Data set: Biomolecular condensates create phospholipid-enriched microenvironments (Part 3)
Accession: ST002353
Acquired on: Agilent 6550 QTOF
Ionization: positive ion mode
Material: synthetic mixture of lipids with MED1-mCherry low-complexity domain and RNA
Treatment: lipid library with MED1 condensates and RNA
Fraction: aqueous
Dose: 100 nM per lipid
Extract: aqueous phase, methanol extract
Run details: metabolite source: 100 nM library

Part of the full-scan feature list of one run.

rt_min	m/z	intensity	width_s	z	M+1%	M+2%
1.32	30.729	8.3e3	4	-	-	-
1.32	98.362	5.4e3	4	-	-	-
1.32	98.943	4.9e3	4	-	-	-
1.33	101.656	1.7e4	5	-	-	-
1.33	101.852	1.6e4	5	-	-	-
1.33	623.386	1.6e4	6	1	51	-
1.33	31.676	1.6e4	6	-	-	-
1.33	758.029	1.2e4	5	-	-	-
1.33	627.252	1.1e4	6	-	-	-
1.33	1220.544	1.1e4	4	2	178	-
1.33	1342.926	1.0e4	5	1	93	-
1.33	586.440	9.8e3	6	-	-	-
1.33	101.754	9.4e3	4	-	-	-
1.33	102.048	9.2e3	4	-	-	-
1.33	695.445	7.8e3	4	-	-	-
1.33	607.391	7.2e3	5	-	-	-
1.33	549.508	6.1e3	5	-	-	-
1.35	391.285	5.0e4	5	-	-	-
1.35	647.459	2.5e4	7	1	53	-
1.35	896.464	2.1e4	5	1	52	-
1.35	518.369	2.1e4	4	1	37	-
1.35	695.359	1.5e4	5	1	53	-
1.35	583.389	1.2e4	4	-	-	-
1.35	419.316	1.1e4	4	-	-	-
1.35	611.184	1.1e4	4	-	-	-
1.35	547.459	8.9e3	4	-	-	-
1.35	708.512	8.5e3	7	-	-	-
1.35	685.326	6.1e3	4	-	-	-
1.37	311.203	4.2e4	6	-	-	-
1.37	311.185	4.1e4	6	-	-	-
1.37	473.318	4.0e4	5	1	49	-
1.37	556.443	1.7e4	4	-	-	-
1.37	842.454	1.6e4	4	-	-	-
1.37	584.475	1.0e4	8	-	-	-
1.37	239.162	9.7e3	6	-	-	-
1.37	570.457	7.9e3	7	-	-	-
1.38	545.351	4.4e4	5	-	-	-
1.38	1388.684	2.6e4	4	-	-	-
1.38	561.488	2.6e4	3	-	-	-
1.38	580.502	2.0e4	3	-	-	-
1.40	409.282	4.5e4	14	-	-	-
1.40	564.338	4.2e4	5	-	-	-
1.40	337.201	4.1e4	4	-	-	-
1.42	767.506	4.2e4	4	-	-	-
1.42	448.254	4.1e4	10	-	-	-
1.42	413.217	3.0e4	4	-	-	-
1.43	421.320	5.1e4	10	-	-	-
1.43	407.302	2.4e4	13	-	-	-
1.45	242.177	3.7e4	16	-	-	-
1.45	771.646	3.5e4	6	-	-	-
1.45	224.166	3.1e4	16	-	-	-
1.45	181.160	3.0e4	13	-	-	-
1.47	163.149	3.7e4	10	-	-	-
1.47	668.351	3.4e4	6	-	-	-
1.48	673.662	2.2e4	7	-	-	-
1.50	432.243	3.3e4	10	-	-	-
1.50	410.375	2.5e4	9	-	-	-
1.50	418.243	2.1e4	11	-	-	-
1.50	282.280	2.0e4	9	-	-	-
1.52	267.124	4.8e4	8	-	-	-
1.52	105.070	4.0e4	9	-	-	-
1.52	281.250	2.1e4	9	-	-	-
1.52	381.221	1.9e4	6	-	-	-
1.53	348.291	4.5e4	10	-	-	-
1.53	285.096	3.6e4	6	-	-	-
1.53	333.301	3.6e4	6	-	-	-
1.53	414.323	2.9e4	6	-	-	-
1.53	319.299	2.7e4	7	-	-	-
1.53	274.167	2.5e4	10	-	-	-
1.53	595.423	2.1e4	9	-	-	-
1.53	218.119	1.8e4	7	-	-	-
1.55	225.197	4.0e4	7	-	-	-
1.55	354.230	3.9e4	5	-	-	-
1.55	510.329	3.5e4	7	-	-	-
1.55	301.204	3.2e4	7	-	-	-
1.55	267.210	3.1e4	5	-	-	-
1.55	249.186	3.0e4	3	-	-	-
1.55	308.294	2.6e4	6	-	-	-
1.55	408.370	2.5e4	5	-	-	-
1.55	450.237	2.5e4	6	-	-	-
1.55	319.214	2.4e4	7	-	-	-
1.55	191.180	2.3e4	7	-	-	-
1.55	298.275	2.2e4	8	-	-	-
1.55	450.269	2.1e4	8	-	-	-
1.55	412.389	1.9e4	9	-	-	-
1.57	296.260	4.6e4	7	-	-	-
1.57	400.307	4.4e4	8	-	-	-
1.57	522.329	4.0e4	7	-	-	-
1.57	290.162	3.7e4	7	-	-	-
1.57	508.458	3.7e4	5	-	-	-
1.57	329.199	3.3e4	7	-	-	-
1.57	416.265	2.7e4	6	-	-	-
1.57	887.376	1.9e4	11	-	-	-
1.57	122.097	1.9e4	9	-	-	-
1.57	279.232	1.4e4	6	-	-	-
1.57	135.118	1.3e4	6	-	-	-
1.58	280.264	4.2e4	7	-	-	-
1.58	363.312	3.1e4	5	-	-	-
1.58	237.222	2.0e4	7	-	-	-
1.58	291.261	1.6e4	6	-	-	-
